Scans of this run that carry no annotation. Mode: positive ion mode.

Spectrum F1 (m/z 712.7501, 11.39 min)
117.096 60
417.268 35
438.288 35
446.282 35
692.478 35
709.489 92
709.739 100
709.991 90
710.245 59
710.500 43

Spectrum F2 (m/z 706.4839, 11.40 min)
117.096 12
175.137 8
447.299 8
702.982 13
703.228 8
703.489 11
704.472 21
704.819 9
704.979 12
706.480 100

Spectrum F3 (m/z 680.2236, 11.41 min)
467.312 21
669.950 19
676.966 71
677.216 100
677.414 72
677.461 69
677.713 56
677.963 22
678.225 17
678.412 38

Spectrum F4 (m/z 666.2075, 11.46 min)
226.954 18
438.293 20
467.310 11
496.333 15
525.360 11
554.373 12
583.893 9
612.916 9
663.440 9
666.207 100

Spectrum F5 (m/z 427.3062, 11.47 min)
90.980 30
158.966 16
162.053 7
220.936 12
226.955 12
427.305 100

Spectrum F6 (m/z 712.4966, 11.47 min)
117.096 36
226.955 52
467.316 56
554.370 38
695.468 39
695.988 38
709.490 72
709.744 93
709.986 100
710.248 52

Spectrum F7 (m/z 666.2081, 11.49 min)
226.955 22
380.247 11
409.270 10
438.293 14
447.295 11
467.313 19
496.330 14
525.351 12
583.392 10
666.205 100

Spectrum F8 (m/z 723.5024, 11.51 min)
87.049 100
117.095 62
200.125 37
203.131 59
226.957 32
706.729 57
706.974 32
720.825 44
721.165 46
721.490 71

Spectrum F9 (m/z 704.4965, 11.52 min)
117.096 33
158.968 22
175.137 25
226.955 93
233.182 20
438.289 26
554.369 20
702.486 75
702.729 100
702.984 79

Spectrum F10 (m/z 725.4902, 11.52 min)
87.049 33
117.095 9
175.137 12
200.125 14
203.133 11
226.956 18
417.245 10
706.490 11
706.730 10
725.487 100

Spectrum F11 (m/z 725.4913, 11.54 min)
87.050 34
117.095 9
175.135 9
203.132 12
216.924 8
229.147 7
583.395 11
706.984 9
709.487 7
725.490 100

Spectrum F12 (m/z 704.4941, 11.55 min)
87.050 16
158.967 15
226.955 62
438.292 19
447.294 16
496.337 27
554.375 16
702.481 66
702.732 100
702.984 97

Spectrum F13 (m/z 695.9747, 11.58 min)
87.048 25
117.097 16
216.926 16
226.955 44
525.351 20
525.855 19
583.889 17
692.477 29
693.470 18
695.974 100

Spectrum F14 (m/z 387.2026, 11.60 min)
80.953 7
90.984 5
283.156 7
341.199 29
342.198 7
385.258 21
387.204 100

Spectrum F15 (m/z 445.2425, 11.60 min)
90.981 10
175.035 8
176.071 11
399.236 25
400.242 8
443.299 19
443.332 18
445.244 100

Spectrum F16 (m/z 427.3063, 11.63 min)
90.979 15
158.970 34
226.952 7
427.305 100

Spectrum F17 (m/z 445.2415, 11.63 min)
90.982 6
175.038 13
399.238 26
400.239 8
443.332 17
445.243 100

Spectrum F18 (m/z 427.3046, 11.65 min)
90.981 42
158.967 45
159.975 5
163.004 5
226.956 19
427.306 100

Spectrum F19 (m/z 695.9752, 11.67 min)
87.048 26
158.968 26
226.957 21
438.289 23
525.357 23
554.375 16
583.391 16
641.434 17
692.462 15
695.973 100

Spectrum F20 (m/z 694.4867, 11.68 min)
87.049 42
226.954 98
438.290 55
467.311 38
496.838 46
691.467 100
691.723 77
691.978 74
692.216 69
692.469 40

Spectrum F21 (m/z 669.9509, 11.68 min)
158.969 10
226.954 31
666.208 28
666.459 100
666.711 71
666.964 37
667.207 15
667.445 15
667.788 14
669.948 67

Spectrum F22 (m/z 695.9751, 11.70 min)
117.096 16
158.967 15
226.954 21
438.292 21
467.309 12
496.339 15
525.354 11
583.396 13
692.472 13
695.977 100

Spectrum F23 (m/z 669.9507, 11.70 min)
158.967 19
226.955 23
666.209 33
666.458 100
666.713 51
666.964 35
667.104 13
667.209 11
667.785 12
669.941 49

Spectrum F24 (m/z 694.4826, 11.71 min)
87.048 48
226.955 90
467.310 63
496.328 45
583.401 49
691.469 78
691.730 76
691.977 100
692.227 73
692.474 89

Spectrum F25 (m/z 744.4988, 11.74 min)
87.048 22
203.133 14
359.207 8
724.753 7
725.495 10
728.484 7
740.848 14
741.493 8
742.753 10
744.498 100

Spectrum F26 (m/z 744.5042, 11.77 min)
87.049 19
117.093 8
175.138 7
200.126 7
203.132 10
394.248 8
725.508 7
725.837 7
742.509 9
744.495 100

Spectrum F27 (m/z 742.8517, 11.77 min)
87.049 100
203.132 32
729.003 28
739.260 74
739.515 71
739.754 59
740.001 52
740.175 33
740.504 34
741.174 27

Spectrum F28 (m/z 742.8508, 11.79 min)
87.047 64
203.133 51
226.952 33
261.173 32
533.331 35
739.257 77
739.514 100
739.759 56
740.000 47
740.509 48

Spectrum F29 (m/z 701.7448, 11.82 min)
117.095 15
158.968 29
226.954 100
431.275 13
554.374 15
612.418 12
698.455 78
698.956 83
699.465 32
699.947 14

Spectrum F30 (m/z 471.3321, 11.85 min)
132.993 4
469.317 5
471.331 100

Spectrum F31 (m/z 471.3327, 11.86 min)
135.008 5
427.272 7
469.308 4
471.334 100

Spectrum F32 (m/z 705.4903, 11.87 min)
117.095 13
158.967 17
226.955 74
554.380 12
702.483 88
702.729 100
702.915 10
702.985 81
703.235 60
703.488 27

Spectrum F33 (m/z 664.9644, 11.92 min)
87.049 54
158.967 100
226.957 96
447.291 44
467.313 61
525.352 55
583.394 51
612.410 40
662.456 55
662.702 61

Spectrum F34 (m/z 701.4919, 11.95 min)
117.095 14
158.969 34
226.954 78
438.284 13
684.721 16
684.968 19
698.457 100
698.952 82
699.456 48
699.972 17

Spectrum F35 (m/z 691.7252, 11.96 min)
175.139 23
216.924 21
226.954 27
409.269 29
554.372 25
555.371 24
583.395 24
689.449 42
690.128 28
691.725 100

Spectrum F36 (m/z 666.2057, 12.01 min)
226.955 16
467.308 12
496.335 12
612.415 12
662.707 13
662.952 13
663.205 13
663.439 13
664.696 13
666.208 100

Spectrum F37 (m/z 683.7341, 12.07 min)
226.954 27
438.287 22
533.348 21
554.875 21
680.467 56
680.722 100
680.972 91
681.123 31
681.228 47
681.466 41

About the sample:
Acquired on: impact
Run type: blank
Method: LC-MS C18 positive ESI, maXis Impact
Tags: Chagas, fecal, Trypanosoma cruzi
